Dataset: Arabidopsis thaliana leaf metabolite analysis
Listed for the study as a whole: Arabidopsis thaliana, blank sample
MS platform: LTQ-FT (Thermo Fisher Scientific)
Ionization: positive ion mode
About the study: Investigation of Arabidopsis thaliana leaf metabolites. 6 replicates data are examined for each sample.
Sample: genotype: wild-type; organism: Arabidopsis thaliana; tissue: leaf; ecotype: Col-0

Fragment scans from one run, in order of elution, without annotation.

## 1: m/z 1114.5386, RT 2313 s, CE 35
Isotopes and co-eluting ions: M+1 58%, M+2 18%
787.3063 <7> 788.3063 <3> 805.3292 <46> 806.4304 <19> 823.2727 <5> 877.4807 <4> 916.4193 <6> 917.3605 <3> 934.2843 <7> 935.4893 <4> 952.3644 <100> 953.3845 <44> 967.2996 <11> 968.3766 <4> 985.3085 <5> 1039.4615 <2> 1097.1768 <2>

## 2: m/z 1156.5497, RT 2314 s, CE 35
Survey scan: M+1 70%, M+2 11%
769.4996 <2> 787.3790 <4> 788.4976 <3> 847.4612 <67> 848.4430 <30> 865.3597 <7> 866.4391 <3> 916.3835 <3> 917.2631 <2> 919.4452 <5> 920.5752 <3> 958.5062 <2> 976.3981 <8> 977.4802 <3> 994.3999 <100> 995.3419 <45> 1009.3563 <11> 1010.3136 <5> 1027.3040 <5>

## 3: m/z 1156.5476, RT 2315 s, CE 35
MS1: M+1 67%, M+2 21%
609.3022 <2> 769.3761 <2> 787.4800 <3> 847.4078 <67> 848.4260 <25> 865.2448 <8> 866.4324 <3> 916.3563 <3> 919.4346 <5> 920.5115 <2> 976.3925 <7> 977.3350 <3> 994.2856 <100> 995.3221 <45> 1009.3059 <11> 1010.2489 <5> 1027.2068 <3> 1081.4519 <3>

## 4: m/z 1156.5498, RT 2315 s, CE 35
787.3629 <6> 847.3322 <66> 848.3750 <31> 865.3160 <6> 866.3718 <3> 916.3116 <3> 919.4323 <6> 976.3932 <5> 977.4633 <4> 994.3323 <100> 995.3751 <41> 1009.3434 <10> 1010.3602 <5> 1027.3065 <3> 1081.3485 <4>

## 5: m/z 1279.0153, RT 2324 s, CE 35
810.5759 <100> 811.7620 <51> 829.4799 <23> 967.2106 <41> 968.3528 <25> 1096.1498 <24> 1097.5193 <25> 1114.3807 <71> 1115.3838 <59> 1116.3220 <50> 1176.6407 <27> 1198.5983 <21> 1204.2323 <21> 1240.2125 <47> 1240.9939 <23> 1242.2317 <47> 1244.3752 <44> 1245.6233 <50> 1246.3502 <26> 1258.4906 <72> 1259.4504 <73> 1260.4860 <51>

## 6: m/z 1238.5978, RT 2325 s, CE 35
810.3754 <7> 811.0828 <5> 858.9601 <6> 928.2068 <5> 1073.3325 <9> 1074.3671 <15> 1075.3964 <9> 1082.0210 <5> 1112.1876 <5> 1126.3381 <100> 1127.3776 <64> 1128.2192 <26> 1154.2405 <7> 1155.3259 <10> 1186.1675 <20> 1187.1786 <15> 1204.1328 <6> 1205.2269 <5> 1206.2819 <6> 1217.6324 <7> 1218.4026 <9> 1219.2168 <9>

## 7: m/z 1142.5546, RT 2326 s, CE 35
815.3953 <10> 816.4760 <5> 833.3546 <60> 834.3837 <24> 851.3231 <6> 905.4352 <5> 944.3624 <11> 945.2924 <7> 962.3146 <11> 963.4442 <6> 980.3766 <100> 981.4418 <43> 995.3427 <12> 996.4897 <4> 1081.5823 <7> 1082.6021 <26> 1083.6561 <17> 1084.5474 <6> 1106.2733 <5> 1122.6775 <11> 1123.6460 <6> 1124.5271 <5>

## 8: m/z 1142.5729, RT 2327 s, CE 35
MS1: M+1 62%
815.2874 <6> 833.4095 <52> 834.4509 <22> 851.2667 <3> 905.4911 <4> 906.5518 <3> 944.4012 <9> 945.3718 <5> 962.3966 <10> 963.4376 <8> 980.3700 <100> 981.5151 <38> 995.3030 <11> 996.3275 <4> 1013.2040 <4> 1081.6018 <4> 1082.5859 <18> 1083.6008 <11> 1084.6522 <3> 1122.6366 <9> 1123.7402 <5> 1124.5619 <4>

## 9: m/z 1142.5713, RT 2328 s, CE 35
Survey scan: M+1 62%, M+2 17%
797.4392 <4> 815.4253 <10> 816.4408 <4> 833.4042 <54> 834.4482 <25> 851.2845 <4> 905.5148 <5> 944.3596 <9> 945.2026 <4> 962.4012 <11> 963.4440 <4> 980.3612 <100> 981.4281 <40> 995.3170 <12> 996.3744 <4> 1013.3708 <5> 1081.7352 <5> 1082.6249 <17> 1083.6049 <8> 1122.6345 <7> 1123.5564 <4> 1124.4722 <5>

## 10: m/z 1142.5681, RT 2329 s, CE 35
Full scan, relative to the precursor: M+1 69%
797.3381 <4> 815.3270 <10> 816.4117 <6> 833.3761 <48> 834.5042 <21> 851.3682 <4> 905.4606 <4> 944.3904 <9> 945.3513 <4> 962.3989 <9> 963.4554 <6> 980.3389 <100> 981.3560 <37> 995.3016 <10> 996.3696 <5> 1081.5110 <12> 1082.5714 <14> 1083.5647 <7> 1121.6866 <6> 1122.6117 <5> 1123.6047 <4> 1124.4781 <5>

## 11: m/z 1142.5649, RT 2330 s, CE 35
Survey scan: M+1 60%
797.4301 <8> 815.3342 <13> 816.5084 <5> 833.3972 <56> 834.4685 <24> 851.2533 <7> 905.4062 <6> 944.4537 <10> 945.3497 <4> 962.3531 <12> 963.4182 <7> 979.7559 <8> 980.3831 <100> 981.4054 <49> 995.3883 <11> 996.4381 <5> 1081.5967 <8> 1082.6393 <17> 1083.6085 <7> 1122.6238 <6> 1123.7343 <4> 1124.5417 <4>

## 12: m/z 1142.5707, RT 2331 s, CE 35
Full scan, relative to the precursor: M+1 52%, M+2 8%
797.4507 <6> 798.5199 <4> 815.3683 <11> 816.4716 <6> 833.3972 <45> 834.4631 <20> 851.3535 <6> 905.4753 <4> 944.3516 <10> 945.3533 <4> 962.3722 <13> 963.3965 <6> 980.3497 <100> 981.3748 <42> 995.3997 <11> 1081.5428 <11> 1082.5696 <14> 1083.4958 <8> 1121.6836 <5> 1122.6006 <5> 1123.7413 <4> 1124.5563 <5>

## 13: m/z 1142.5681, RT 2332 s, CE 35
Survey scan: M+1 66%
797.4487 <8> 815.3331 <16> 816.4062 <5> 833.3705 <46> 834.4916 <21> 851.3013 <6> 905.4397 <4> 944.3252 <8> 945.3644 <4> 962.4038 <10> 963.4647 <5> 980.3776 <100> 981.3488 <38> 995.2634 <11> 996.3500 <4> 1013.3549 <4> 1081.7102 <4> 1082.5986 <18> 1083.5853 <8> 1122.5393 <7> 1123.6547 <5> 1124.3561 <4>

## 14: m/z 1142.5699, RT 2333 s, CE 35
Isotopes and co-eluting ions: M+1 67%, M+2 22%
797.3701 <7> 815.3881 <12> 816.5173 <5> 833.4055 <39> 834.5071 <14> 851.3696 <5> 905.5056 <4> 944.3933 <6> 945.4016 <4> 962.2466 <12> 963.3236 <6> 980.3649 <100> 981.4937 <39> 995.2703 <9> 996.4027 <3> 1013.3540 <4> 1081.4628 <4> 1082.5476 <13> 1083.6122 <6> 1122.6315 <5> 1123.7756 <3> 1124.5826 <4>

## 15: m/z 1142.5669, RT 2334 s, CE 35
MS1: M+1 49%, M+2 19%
797.3864 <7> 815.4392 <14> 816.4496 <6> 833.4396 <49> 834.5266 <21> 851.1580 <6> 905.5109 <5> 944.3521 <5> 945.4968 <5> 962.4231 <10> 963.4656 <5> 980.3529 <100> 981.3887 <44> 995.3096 <12> 996.4237 <5> 1081.4950 <12> 1082.5585 <21> 1083.6102 <9> 1121.5560 <5> 1122.6659 <8> 1123.6682 <4> 1124.4531 <5>

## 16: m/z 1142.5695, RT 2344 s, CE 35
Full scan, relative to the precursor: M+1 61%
797.3400 <5> 798.4552 <4> 815.3704 <13> 816.4122 <5> 833.4036 <38> 834.3965 <22> 851.2898 <6> 905.4688 <5> 944.4954 <8> 962.3837 <12> 963.4946 <5> 980.3425 <100> 981.4525 <39> 995.2839 <7> 996.5061 <4> 1013.2251 <5> 1067.4833 <4> 1081.6178 <17> 1082.5776 <22> 1083.5856 <9> 1121.6200 <6> 1122.6525 <7>

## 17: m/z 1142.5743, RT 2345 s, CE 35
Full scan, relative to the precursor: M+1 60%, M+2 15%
797.4097 <8> 815.3734 <12> 816.4972 <5> 833.3983 <46> 834.4736 <20> 851.3176 <6> 905.4585 <4> 944.3129 <8> 945.3196 <4> 962.3485 <12> 963.4225 <6> 980.3470 <100> 981.3529 <48> 995.4147 <8> 1013.4138 <4> 1067.3782 <5> 1081.4849 <20> 1082.6102 <19> 1083.6044 <9> 1121.5978 <7> 1122.5870 <7> 1124.5280 <4>

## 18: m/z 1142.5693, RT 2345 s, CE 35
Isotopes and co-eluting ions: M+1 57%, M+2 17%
797.4556 <6> 815.4105 <11> 816.3370 <6> 833.4242 <46> 834.4769 <19> 851.3319 <5> 905.4542 <4> 944.3890 <10> 962.4293 <11> 963.4530 <4> 980.3077 <100> 981.3951 <42> 995.3461 <8> 996.4308 <4> 1081.5897 <12> 1082.5989 <18> 1083.5582 <10> 1084.6711 <4> 1121.6144 <6> 1122.6705 <8> 1123.7247 <4> 1124.3776 <4>

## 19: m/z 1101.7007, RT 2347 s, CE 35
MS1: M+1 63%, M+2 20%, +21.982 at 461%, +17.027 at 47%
339.2005 <5> 391.2177 <3> 485.3140 <14> 486.2576 <10> 504.2295 <5> 536.2133 <3> 607.2053 <11> 632.2814 <4> 647.2043 <21> 648.3077 <6> 665.2706 <100> 666.2965 <18> 745.2904 <4> 834.5531 <4> 859.4257 <3> 891.3007 <5> 892.2712 <17> 938.0807 <3> 1043.4340 <36> 1044.4587 <5> 1083.6014 <29> 1084.6901 <12>

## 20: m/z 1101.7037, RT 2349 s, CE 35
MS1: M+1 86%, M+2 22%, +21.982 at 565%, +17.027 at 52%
339.2473 <4> 485.3311 <13> 486.2751 <8> 504.2386 <5> 514.3216 <5> 607.3296 <8> 632.4164 <5> 647.2999 <20> 648.3181 <7> 665.3037 <100> 666.3717 <30> 745.3788 <4> 834.5343 <4> 859.5258 <5> 874.0264 <4> 891.5370 <6> 892.2966 <14> 988.4960 <5> 1043.4197 <38> 1044.5574 <8> 1083.6100 <23> 1084.6674 <13>

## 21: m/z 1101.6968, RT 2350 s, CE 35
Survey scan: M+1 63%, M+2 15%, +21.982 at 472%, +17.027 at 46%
339.1881 <4> 485.2944 <14> 486.3431 <8> 504.2714 <3> 598.2494 <3> 607.2850 <8> 632.2300 <3> 637.1676 <4> 647.2980 <22> 648.3518 <7> 665.1921 <100> 666.2790 <25> 834.3038 <3> 859.3583 <6> 891.4829 <6> 892.4237 <13> 988.5499 <3> 1043.4697 <28> 1044.5614 <8> 1082.9492 <8> 1083.6565 <22> 1084.5944 <9>

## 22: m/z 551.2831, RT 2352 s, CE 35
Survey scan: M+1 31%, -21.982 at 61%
259.2599 <6> 315.2400 <2> 324.2726 <9> 331.2074 <4> 335.1829 <2> 389.2252 <100> 390.2236 <26> 401.1765 <5> 532.6322 <2> 533.3289 <3>

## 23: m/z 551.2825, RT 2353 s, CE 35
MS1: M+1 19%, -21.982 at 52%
185.0546 <3> 259.2029 <4> 284.8433 <3> 324.2753 <8> 331.1706 <2> 371.3348 <2> 389.2153 <100> 390.3354 <22> 401.1206 <3> 485.3312 <2> 504.0994 <3> 523.4097 <2> 533.1959 <5>

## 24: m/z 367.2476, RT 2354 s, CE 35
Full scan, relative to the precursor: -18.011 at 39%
275.3316 <8> 293.2244 <7> 349.1915 <100> 350.1705 <8>

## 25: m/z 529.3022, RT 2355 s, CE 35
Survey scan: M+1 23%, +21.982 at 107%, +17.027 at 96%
343.2817 <10> 349.2537 <100> 364.7954 <10> 367.3352 <74> 381.3050 <9> 399.4807 <9> 403.2657 <17> 408.3884 <13> 435.4672 <9> 471.0090 <9> 482.3815 <11> 483.3268 <13> 485.3178 <29> 486.8613 <29> 501.0445 <10> 503.1044 <14> 506.1019 <9> 509.1971 <22> 510.3607 <19> 511.3805 <41> 512.3179 <9> 519.0977 <11>

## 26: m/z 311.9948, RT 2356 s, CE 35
177.0428 <12> 202.0666 <10> 204.0925 <35> 205.0019 <5> 205.9861 <7> 208.0875 <6> 209.1292 <12> 210.0976 <9> 211.0767 <12> 244.0539 <27> 245.2184 <17> 246.0923 <100> 247.0666 <42> 248.0195 <31> 249.1144 <6> 267.9271 <26> 268.9725 <18> 269.9628 <47> 282.0088 <73> 283.0441 <29> 284.0208 <77> 285.0572 <8>

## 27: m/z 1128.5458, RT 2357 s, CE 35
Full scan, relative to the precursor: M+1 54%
769.5456 <4> 787.2722 <7> 788.5171 <4> 819.3876 <51> 820.3165 <19> 837.1777 <10> 838.3749 <3> 891.3433 <7> 892.4320 <3> 916.4381 <9> 948.2762 <7> 949.5782 <4> 966.3274 <100> 967.3162 <41> 981.3612 <8> 999.5834 <4> 1053.4509 <4> 1067.8323 <22> 1068.6790 <73> 1069.6451 <18> 1108.6008 <26> 1109.7258 <5>

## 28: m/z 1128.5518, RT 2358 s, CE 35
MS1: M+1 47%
769.4178 <4> 787.4301 <5> 819.3760 <46> 820.4167 <22> 837.2657 <8> 891.3250 <4> 916.1624 <4> 948.4336 <7> 949.4053 <4> 966.3220 <100> 967.3601 <42> 981.3632 <8> 982.3743 <4> 996.6735 <6> 999.4463 <5> 1066.6469 <15> 1067.5830 <84> 1068.6125 <58> 1069.6473 <11> 1097.6066 <4> 1107.6570 <22> 1108.6556 <15>

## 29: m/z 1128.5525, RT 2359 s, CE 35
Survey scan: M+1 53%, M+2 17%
787.4778 <5> 819.3553 <48> 820.4879 <19> 837.3517 <8> 891.4900 <5> 916.3448 <6> 948.2290 <5> 949.4216 <4> 966.3833 <84> 967.3439 <33> 981.3812 <8> 982.3439 <3> 996.5717 <7> 999.2233 <3> 1039.8665 <3> 1066.8199 <17> 1067.6222 <100> 1068.6627 <35> 1069.6317 <6> 1097.6019 <5> 1107.6349 <24> 1108.6844 <11>

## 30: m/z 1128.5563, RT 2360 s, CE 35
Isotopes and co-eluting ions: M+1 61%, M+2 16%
787.2542 <6> 819.3929 <49> 820.4270 <26> 837.3666 <7> 838.3722 <4> 891.3710 <5> 916.3231 <6> 948.4011 <7> 949.3862 <5> 966.3374 <100> 967.4281 <50> 981.3263 <9> 982.2847 <5> 996.5460 <5> 999.2792 <4> 1066.7727 <10> 1067.6492 <86> 1068.6127 <45> 1069.7009 <9> 1107.5865 <25> 1108.6256 <10> 1109.7548 <4>

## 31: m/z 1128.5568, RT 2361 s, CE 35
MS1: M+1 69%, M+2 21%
787.2720 <5> 819.3530 <50> 820.4049 <21> 837.3649 <9> 891.4409 <6> 916.3710 <6> 917.3418 <3> 948.3342 <6> 949.3817 <3> 966.3409 <100> 967.3579 <40> 981.3716 <8> 996.5382 <3> 997.6158 <3> 999.1970 <5> 1053.3215 <3> 1066.8490 <12> 1067.7040 <55> 1068.6412 <41> 1069.6334 <8> 1107.6870 <14> 1108.7264 <12>

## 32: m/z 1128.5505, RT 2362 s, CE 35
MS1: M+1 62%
787.3015 <5> 819.3855 <55> 820.4221 <21> 837.4148 <7> 891.3772 <5> 916.3644 <6> 917.5057 <3> 948.3574 <6> 949.4458 <4> 966.2896 <100> 967.3560 <43> 981.3242 <12> 982.3335 <4> 997.6255 <3> 999.3634 <4> 1054.5573 <3> 1067.0438 <5> 1067.9393 <24> 1068.6937 <40> 1069.7003 <8> 1107.6254 <3> 1108.6709 <13>

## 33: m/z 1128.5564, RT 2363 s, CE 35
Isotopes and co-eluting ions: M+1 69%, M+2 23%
787.3411 <5> 788.4417 <3> 819.3793 <57> 820.3649 <24> 837.2975 <8> 891.5237 <4> 916.3024 <8> 917.4520 <4> 948.3586 <6> 949.5037 <4> 966.3336 <100> 967.3646 <39> 981.3375 <10> 982.4578 <5> 997.6071 <3> 999.3822 <3> 1067.5905 <20> 1068.6014 <42> 1069.7158 <11> 1107.6786 <4> 1108.6974 <14> 1109.6594 <3>

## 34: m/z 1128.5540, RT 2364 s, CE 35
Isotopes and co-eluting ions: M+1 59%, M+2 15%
787.3440 <5> 819.4133 <56> 820.4446 <20> 837.2711 <6> 838.4558 <3> 891.4524 <3> 892.4464 <3> 916.3724 <9> 948.4557 <6> 966.3237 <100> 967.3512 <47> 981.3519 <8> 982.4562 <3> 996.6189 <3> 999.4244 <5> 1053.3442 <4> 1066.7018 <6> 1067.7085 <31> 1068.6737 <46> 1069.6990 <9> 1107.6346 <9> 1108.6959 <12>

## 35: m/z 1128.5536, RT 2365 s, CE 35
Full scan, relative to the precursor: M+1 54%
787.4266 <4> 819.3973 <50> 820.5007 <21> 837.2947 <5> 891.5004 <5> 916.2935 <5> 917.4403 <3> 948.3821 <5> 949.3934 <3> 966.3322 <100> 967.3318 <40> 981.3002 <11> 982.3038 <4> 996.6190 <5> 999.4982 <3> 1053.4843 <3> 1066.5989 <8> 1067.6449 <72> 1068.6111 <42> 1069.6677 <10> 1107.6407 <19> 1108.7567 <12>

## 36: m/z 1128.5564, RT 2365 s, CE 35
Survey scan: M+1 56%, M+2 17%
787.3477 <7> 819.3633 <59> 820.4229 <21> 837.3309 <5> 891.5209 <4> 892.5315 <3> 916.3427 <6> 917.4214 <4> 948.3989 <5> 949.5184 <3> 966.3640 <100> 967.3726 <41> 981.3896 <11> 982.3832 <3> 996.6456 <5> 1053.3844 <4> 1067.1458 <22> 1067.7615 <50> 1068.6473 <41> 1069.6417 <9> 1107.7167 <16> 1108.6719 <14>

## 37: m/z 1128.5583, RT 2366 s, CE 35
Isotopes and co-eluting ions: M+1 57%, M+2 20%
787.3097 <4> 819.3782 <54> 820.4548 <23> 837.2688 <6> 891.3809 <4> 916.4055 <6> 917.4104 <3> 948.3689 <7> 949.4725 <3> 966.3046 <100> 967.4304 <36> 981.3270 <12> 982.3604 <4> 999.0953 <3> 1053.3455 <4> 1066.6106 <3> 1067.6504 <32> 1068.6106 <42> 1069.6204 <11> 1107.5739 <8> 1108.6821 <12> 1109.7217 <3>

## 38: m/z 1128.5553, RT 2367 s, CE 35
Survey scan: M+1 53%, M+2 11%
787.5159 <2> 819.3730 <36> 820.3770 <16> 837.2302 <4> 891.5175 <3> 916.4500 <3> 948.3535 <4> 949.4698 <3> 966.3499 <65> 967.4569 <27> 981.3228 <8> 982.2515 <3> 996.6367 <7> 999.4844 <2> 1039.9364 <2> 1066.9178 <18> 1067.7070 <100> 1068.6729 <30> 1069.7317 <5> 1097.7421 <4> 1107.6630 <29> 1108.6968 <8>

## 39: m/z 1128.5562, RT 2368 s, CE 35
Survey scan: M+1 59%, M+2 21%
787.2768 <3> 819.3673 <37> 820.4640 <15> 837.2255 <3> 891.4761 <4> 916.2638 <3> 948.3094 <5> 949.3389 <2> 966.3026 <65> 967.4020 <29> 981.2906 <9> 982.4515 <4> 996.5903 <5> 1039.6077 <2> 1067.5387 <100> 1068.6064 <30> 1069.6698 <6> 1097.6300 <4> 1107.6136 <22> 1108.6649 <8>

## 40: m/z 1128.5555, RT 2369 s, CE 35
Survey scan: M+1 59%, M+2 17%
769.2844 <3> 787.3385 <4> 819.3947 <58> 820.4276 <22> 837.2913 <3> 891.4080 <5> 916.4213 <6> 948.4344 <5> 949.3958 <3> 966.2842 <100> 967.3439 <42> 981.2528 <14> 982.3167 <5> 996.6429 <3> 999.4053 <3> 1066.8834 <10> 1067.6775 <48> 1068.6580 <45> 1069.6560 <10> 1107.6169 <14> 1108.6862 <12> 1109.6633 <3>

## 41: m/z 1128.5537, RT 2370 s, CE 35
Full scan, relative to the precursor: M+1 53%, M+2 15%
787.3274 <5> 819.3438 <54> 820.4663 <20> 837.3837 <5> 891.5042 <3> 916.3835 <6> 948.2644 <4> 949.2891 <3> 966.3531 <100> 967.3673 <41> 981.3749 <15> 982.4576 <4> 996.6692 <7> 997.5900 <3> 1053.5096 <3> 1067.5709 <100> 1068.6240 <41> 1069.6395 <10> 1097.7141 <4> 1107.6985 <21> 1108.6461 <16> 1109.6447 <3>

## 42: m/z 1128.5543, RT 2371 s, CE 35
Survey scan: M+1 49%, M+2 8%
787.2814 <4> 788.3644 <2> 819.3413 <55> 820.4521 <25> 837.3154 <4> 891.4747 <3> 916.3667 <5> 948.4133 <5> 949.3002 <4> 966.3502 <100> 967.4427 <40> 981.2877 <13> 982.3906 <5> 997.6783 <3> 999.2103 <3> 1066.8031 <4> 1067.6921 <18> 1068.6718 <50> 1069.6453 <12> 1107.8668 <5> 1108.6586 <14> 1109.6895 <5>

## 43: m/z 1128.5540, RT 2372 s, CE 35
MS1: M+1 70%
787.3049 <5> 819.3647 <58> 820.3363 <28> 837.3544 <4> 891.5198 <5> 916.2307 <6> 948.3522 <6> 965.6709 <6> 966.3357 <100> 967.3373 <45> 981.1812 <12> 982.3342 <5> 996.6490 <6> 997.6575 <5> 1053.3375 <4> 1066.8926 <19> 1067.6705 <86> 1068.5945 <71> 1069.6998 <11> 1107.6217 <23> 1108.6215 <18> 1109.9667 <7>

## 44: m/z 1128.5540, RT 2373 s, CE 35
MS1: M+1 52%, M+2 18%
819.3627 <20> 820.4948 <8> 948.3154 <2> 966.3672 <34> 967.4047 <12> 981.3822 <4> 995.8723 <2> 996.6089 <5> 1039.6619 <2> 1066.1134 <4> 1067.5912 <100> 1068.6477 <26> 1069.6593 <5> 1097.6606 <4> 1107.6493 <26> 1108.6584 <8>

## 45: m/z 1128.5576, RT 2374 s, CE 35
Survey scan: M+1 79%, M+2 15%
819.3914 <17> 820.4236 <6> 966.3290 <29> 967.3751 <12> 981.3220 <4> 996.6786 <4> 1039.7229 <3> 1067.5487 <100> 1068.6407 <26> 1069.6718 <5> 1097.6671 <3> 1107.6564 <24> 1108.6874 <7>

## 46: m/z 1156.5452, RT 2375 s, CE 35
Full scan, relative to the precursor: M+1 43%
797.4882 <3> 815.3005 <7> 816.4806 <4> 847.3898 <43> 848.3413 <17> 865.3625 <13> 866.5082 <3> 916.2502 <3> 919.4738 <5> 920.4513 <3> 976.3912 <10> 977.4005 <3> 994.3650 <100> 995.4399 <40> 1009.2383 <5> 1027.3608 <4> 1081.4020 <3> 1082.3917 <3>

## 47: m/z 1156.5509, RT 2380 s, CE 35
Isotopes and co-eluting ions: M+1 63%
797.4102 <4> 815.4512 <4> 847.3380 <48> 848.4458 <20> 865.3540 <7> 866.4659 <2> 916.2878 <2> 919.5593 <4> 920.4286 <3> 976.3647 <6> 977.3647 <3> 994.3163 <100> 995.4446 <38> 1009.2543 <8> 1010.4071 <3> 1027.2194 <4> 1081.4869 <3> 1097.3829 <2>

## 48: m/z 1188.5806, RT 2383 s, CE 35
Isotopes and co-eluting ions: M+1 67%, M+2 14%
819.3949 <3> 847.3768 <4> 879.4022 <52> 880.5295 <19> 897.3490 <9> 898.3501 <4> 951.4637 <4> 966.3536 <3> 976.3441 <6> 977.3571 <2> 1008.3551 <8> 1009.3719 <4> 1026.3898 <100> 1027.3228 <44> 1041.3085 <8> 1042.3655 <4> 1059.2764 <3> 1081.4965 <2> 1082.5452 <2> 1113.4354 <3> 1139.5327 <3> 1140.6246 <3>

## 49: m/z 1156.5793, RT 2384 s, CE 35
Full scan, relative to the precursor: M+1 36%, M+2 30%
797.4890 <5> 798.4320 <3> 815.3353 <6> 816.5519 <4> 847.4198 <52> 848.4252 <25> 865.3868 <6> 866.3088 <2> 919.4950 <4> 944.3407 <5> 976.3427 <8> 977.5420 <6> 994.3984 <100> 995.4774 <46> 1009.3802 <11> 1010.4265 <3> 1027.3267 <4> 1081.4540 <4>

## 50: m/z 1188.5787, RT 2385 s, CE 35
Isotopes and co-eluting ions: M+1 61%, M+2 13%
819.3129 <4> 847.3641 <5> 879.4333 <55> 880.4276 <22> 897.3757 <8> 898.3190 <4> 951.4487 <4> 952.4622 <2> 976.3339 <5> 990.1752 <2> 1008.3657 <8> 1009.4250 <5> 1026.3561 <100> 1027.4573 <52> 1041.3445 <10> 1042.3579 <5> 1059.2959 <4> 1082.5350 <4> 1138.4454 <2> 1139.5033 <2> 1140.4764 <3> 1156.5120 <2>

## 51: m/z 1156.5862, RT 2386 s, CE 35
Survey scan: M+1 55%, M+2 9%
797.4573 <3> 815.3488 <6> 816.3959 <3> 847.4150 <56> 848.4648 <24> 865.2515 <8> 919.4718 <6> 920.3967 <3> 944.3761 <6> 945.4373 <2> 976.4813 <7> 977.4595 <5> 994.3873 <100> 995.3669 <42> 1009.3208 <10> 1010.4672 <6> 1027.3182 <4> 1028.4335 <2> 1081.5417 <3> 1106.2996 <2> 1138.2076 <2>

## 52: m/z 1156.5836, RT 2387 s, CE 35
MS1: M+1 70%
797.4156 <4> 798.5341 <2> 815.3801 <8> 816.4204 <4> 847.4402 <51> 848.4524 <26> 865.2335 <7> 866.4692 <2> 919.3749 <5> 920.4753 <2> 944.3108 <7> 945.3595 <3> 976.5012 <6> 977.4879 <5> 994.3756 <100> 995.3668 <46> 1009.3121 <12> 1010.3287 <6> 1027.2516 <4> 1081.4510 <3> 1106.4618 <2>

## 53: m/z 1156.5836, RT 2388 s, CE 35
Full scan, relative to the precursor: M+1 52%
797.4277 <4> 815.3522 <8> 816.4274 <4> 847.4374 <57> 848.4182 <22> 865.3905 <6> 866.3879 <2> 919.3943 <5> 920.4919 <2> 944.3552 <7> 945.3698 <3> 976.3821 <6> 977.4603 <6> 994.3156 <100> 995.3823 <40> 1009.3486 <14> 1010.4839 <4> 1027.2848 <4> 1081.4811 <3>

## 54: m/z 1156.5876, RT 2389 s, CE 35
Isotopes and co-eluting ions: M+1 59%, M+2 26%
797.5203 <4> 815.3844 <8> 816.4796 <4> 847.4435 <57> 848.5009 <27> 863.4949 <2> 865.4077 <4> 919.3756 <5> 920.4729 <3> 944.3682 <5> 945.3201 <3> 976.2959 <7> 977.4050 <4> 994.3942 <100> 995.3705 <47> 1009.3300 <15> 1010.3792 <5> 1027.3514 <3> 1081.4200 <3> 1082.5359 <2> 1106.3284 <2>

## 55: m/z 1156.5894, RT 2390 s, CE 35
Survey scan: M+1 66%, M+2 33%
797.4275 <3> 798.5367 <2> 815.3975 <7> 816.4579 <3> 847.4305 <60> 848.3977 <23> 865.3269 <5> 866.3082 <3> 919.5431 <5> 920.5458 <4> 944.3615 <5> 945.3531 <3> 976.3965 <8> 977.3573 <5> 994.3844 <100> 995.4458 <44> 1009.3826 <13> 1010.5126 <4> 1027.3146 <4> 1081.4967 <3>

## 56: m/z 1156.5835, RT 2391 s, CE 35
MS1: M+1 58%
797.4224 <3> 798.5211 <2> 815.4087 <10> 816.4860 <4> 847.3884 <54> 848.3748 <26> 863.3003 <2> 865.4095 <6> 919.4520 <7> 920.4823 <3> 944.3922 <6> 945.3331 <3> 976.4032 <8> 977.3816 <5> 994.4034 <100> 995.3792 <45> 1009.3915 <14> 1010.4335 <6> 1027.2311 <4> 1081.4139 <3> 1106.3104 <3>

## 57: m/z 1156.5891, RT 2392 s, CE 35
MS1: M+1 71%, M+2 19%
797.4045 <4> 815.3259 <9> 816.3925 <5> 847.4401 <57> 848.4186 <27> 865.3906 <9> 866.4374 <3> 919.4991 <5> 944.3295 <7> 945.3716 <3> 976.4043 <7> 977.4666 <4> 994.3481 <100> 995.3813 <43> 1009.3328 <12> 1010.4485 <5> 1027.2075 <3> 1081.5386 <4> 1106.4385 <3>

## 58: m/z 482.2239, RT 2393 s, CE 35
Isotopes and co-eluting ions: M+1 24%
212.9954 <4> 230.9495 <8> 316.2346 <2> 316.9509 <18> 334.9542 <100> 335.9672 <6> 447.0479 <5>

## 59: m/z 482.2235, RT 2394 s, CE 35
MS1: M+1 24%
212.9231 <4> 230.9786 <7> 316.8558 <21> 334.9599 <100> 336.0964 <7> 446.9859 <6> 464.3784 <2>

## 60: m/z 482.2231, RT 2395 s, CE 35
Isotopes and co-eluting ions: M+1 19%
212.9952 <4> 230.9102 <8> 316.8534 <20> 334.9732 <100> 336.0593 <6> 446.9787 <7>

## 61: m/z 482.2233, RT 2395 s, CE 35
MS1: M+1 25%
212.9638 <4> 230.9510 <9> 316.8345 <20> 334.9579 <100> 335.9501 <6> 446.9785 <6>

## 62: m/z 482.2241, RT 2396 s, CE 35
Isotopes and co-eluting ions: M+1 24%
213.0477 <4> 230.9892 <9> 316.8293 <21> 334.9675 <100> 336.0444 <7> 447.0079 <6>

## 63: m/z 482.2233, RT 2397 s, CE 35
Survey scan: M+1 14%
213.0027 <5> 230.9593 <8> 316.3915 <5> 317.0241 <17> 334.9839 <100> 336.1145 <7> 446.9828 <7> 464.5259 <2>
